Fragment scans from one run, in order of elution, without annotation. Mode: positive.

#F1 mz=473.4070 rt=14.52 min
225.139:21 248.173:28 322.195:20 323.345:19 337.416:18 351.187:37 361.250:33 388.046:77 389.432:23 400.353:21 413.332:15 414.360:14 415.285:32 416.310:22 417.208:58 428.494:30 429.481:24 431.213:99 432.487:21 437.408:35 455.467:100 456.282:42

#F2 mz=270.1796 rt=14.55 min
95.020:6 97.053:5 111.092:18 123.034:3 136.078:10 139.079:7 161.042:3 176.155:4 178.228:7 203.255:4 207.058:37 213.266:7 225.154:4 226.155:10 228.112:3 233.202:3 234.245:39 235.194:72 236.166:9 242.272:21 252.198:100 253.209:100

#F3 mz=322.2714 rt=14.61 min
149.134:9 168.154:4 173.193:4 194.051:6 198.241:6 220.207:4 223.153:6 225.173:4 236.263:4 238.235:11 262.119:5 264.200:10 266.305:10 267.143:6 269.152:6 276.304:7 277.283:6 286.288:8 290.320:7 303.116:8 305.278:100 307.358:4

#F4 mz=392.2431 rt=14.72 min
306.181:12 307.184:33 308.187:58 309.171:2 364.251:2 374.244:2 392.244:100

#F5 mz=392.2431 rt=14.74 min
148.952:3 279.209:2 280.233:2 289.265:7 290.195:22 306.206:6 307.194:19 308.217:75 309.146:6 364.272:3 374.283:100

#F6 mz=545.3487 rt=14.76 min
183.079:21 184.025:22 207.979:17 227.243:23 254.167:19 266.193:25 285.038:31 300.280:17 369.226:19 370.099:33 419.701:22 459.658:100 460.324:36 482.107:20 483.805:23 487.312:28 488.269:41 489.898:19 509.462:19 518.086:33 527.566:95 528.355:68

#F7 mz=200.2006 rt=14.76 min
102.091:1 200.201:100

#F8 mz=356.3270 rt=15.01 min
121.065:2 133.086:3 165.091:6 227.127:22 271.184:11 286.009:3 320.255:100

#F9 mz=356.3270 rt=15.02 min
227.069:50 271.139:5 300.209:2 320.259:100 321.249:7 338.218:9 339.308:32

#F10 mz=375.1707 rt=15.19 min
263.047:27 319.109:100 375.172:98

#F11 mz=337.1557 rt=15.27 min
125.070:3 149.095:4 151.114:5 167.218:4 179.179:4 195.150:4 197.193:3 208.194:5 211.268:4 221.190:7 231.283:5 239.173:3 249.277:5 261.200:3 265.325:8 279.281:5 281.164:55 295.298:12 309.290:3 319.371:100 320.360:15 332.332:4

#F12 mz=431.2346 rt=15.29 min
98.984:16 208.953:5 263.046:8 319.109:56 375.171:100

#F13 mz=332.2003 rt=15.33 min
149.056:13 160.164:13 164.848:17 169.001:13 212.145:13 244.184:48 247.139:44 248.184:18 250.250:21 254.071:14 255.068:14 255.994:11 272.230:15 274.168:19 275.029:12 276.211:36 279.236:13 296.347:20 297.186:10 300.312:19 313.844:25 315.192:100

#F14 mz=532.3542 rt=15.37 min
319.109:4 375.172:100 431.234:85 487.297:33 532.354:7

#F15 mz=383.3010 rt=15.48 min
149.060:63 152.817:20 156.805:23 157.897:100 191.071:27 213.848:20 261.149:66 309.238:33 327.080:33 335.860:20 365.319:92 380.937:21

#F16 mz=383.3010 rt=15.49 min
165.163:4 171.212:5 183.132:4 189.064:13 212.223:7 219.097:5 251.236:14 257.159:4 261.123:66 281.312:7 282.205:4 284.264:4 309.223:16 311.257:3 313.271:4 323.306:13 325.382:4 327.175:11 337.292:9 347.321:6 365.369:100 366.217:11

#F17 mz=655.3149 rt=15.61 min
175.016:2 181.026:9 227.047:3 231.078:3 283.109:10 313.120:28 369.183:44 487.129:12 543.191:100 599.253:90 655.316:26

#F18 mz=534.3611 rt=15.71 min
375.170:7 376.175:36 377.178:39 431.234:4 432.237:42 433.240:100 488.301:11 489.303:87 534.360:39

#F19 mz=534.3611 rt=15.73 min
431.337:2 432.338:10 433.316:22 488.549:27 489.412:100

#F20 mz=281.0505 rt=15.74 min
95.069:2 109.048:3 121.061:2 123.072:3 137.086:3 149.134:3 151.138:3 155.066:4 161.169:2 163.158:2 165.159:6 169.130:2 179.139:3 184.141:2 197.170:2 223.283:2 235.263:6 245.223:37 246.241:30 263.235:100 264.230:69

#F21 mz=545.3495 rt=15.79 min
184.056:96 185.145:14 266.172:6 314.071:9 356.394:3 369.397:4 391.405:3 422.312:3 485.316:26 486.274:3 487.443:8 526.610:6 527.429:100 528.253:13 529.241:8

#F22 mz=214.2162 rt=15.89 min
99.121:10 100.106:43 101.994:45 113.120:15 116.137:59 137.029:35 153.178:8 157.165:20 157.947:44 169.083:16 170.080:16 172.098:17 196.225:93 197.105:100

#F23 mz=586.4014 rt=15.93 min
153.076:9 209.104:11 383.408:9 406.348:14 454.386:10 462.548:11 466.473:19 487.380:89 492.076:10 501.387:29 503.489:15 525.216:20 526.294:55 544.290:33 545.256:19 547.252:40 552.282:12 556.953:14 568.463:99 569.487:100 571.731:13 577.716:23

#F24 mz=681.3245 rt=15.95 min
194.980:100 198.980:4 268.091:5 306.371:4 338.293:6 352.337:13 365.363:3 402.185:3 465.385:4 519.475:5 531.429:5 532.219:4 561.445:5 584.275:5 605.104:7 608.084:4 620.366:4 621.247:4 623.383:12 649.606:4 663.484:41 664.556:27

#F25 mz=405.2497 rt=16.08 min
135.066:10 219.124:5 220.108:5 237.134:7 247.118:3 259.144:3 274.167:5 291.194:95 303.181:100 318.181:5 321.191:13 375.251:65

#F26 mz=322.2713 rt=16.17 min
95.056:5 97.032:4 135.042:5 142.172:6 149.188:15 169.180:5 170.129:4 191.119:6 196.201:8 201.106:7 211.109:6 224.129:5 229.208:6 237.098:6 238.274:9 245.193:4 262.221:12 263.119:6 267.170:5 283.877:9 304.260:68 305.322:100

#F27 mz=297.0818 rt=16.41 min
123.112:2 181.098:2 205.143:3 219.113:21 225.229:4 261.244:6 262.250:4 279.242:48 280.287:18 281.079:100

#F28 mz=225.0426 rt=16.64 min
83.036:3 109.077:3 112.983:6 115.134:3 123.144:8 124.068:3 137.140:7 151.113:9 167.194:9 168.180:4 183.051:3 189.226:5 190.168:4 207.158:100 207.912:12 209.036:29 210.179:5 211.105:3

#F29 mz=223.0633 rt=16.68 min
95.086:2 103.969:2 105.033:21 107.086:3 109.101:4 123.116:3 125.096:3 125.876:2 135.117:3 145.065:5 149.132:3 153.128:2 164.919:3 164.958:22 181.101:5 187.194:2 196.966:4 205.158:4 205.194:10 207.032:69 209.011:13 223.064:100

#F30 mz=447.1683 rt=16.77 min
85.086:6 140.983:17 177.084:7 215.144:24 223.138:8 241.219:7 243.287:5 259.077:13 271.272:14 279.224:13 281.179:4 289.154:25 307.271:13 335.247:88 336.128:5 365.286:4 387.422:6 389.067:5 391.142:100 401.304:4 429.443:31 431.191:53

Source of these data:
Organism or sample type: Homo sapiens
Acquired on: LTQ Orbitrap Velos
Study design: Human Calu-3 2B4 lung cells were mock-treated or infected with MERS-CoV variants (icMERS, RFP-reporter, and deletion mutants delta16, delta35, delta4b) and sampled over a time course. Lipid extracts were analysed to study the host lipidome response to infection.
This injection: method: lipidomics, positive mode; time: 7 hours; treatment: mock infection; material: Calu-3 2B4 cells
Dataset: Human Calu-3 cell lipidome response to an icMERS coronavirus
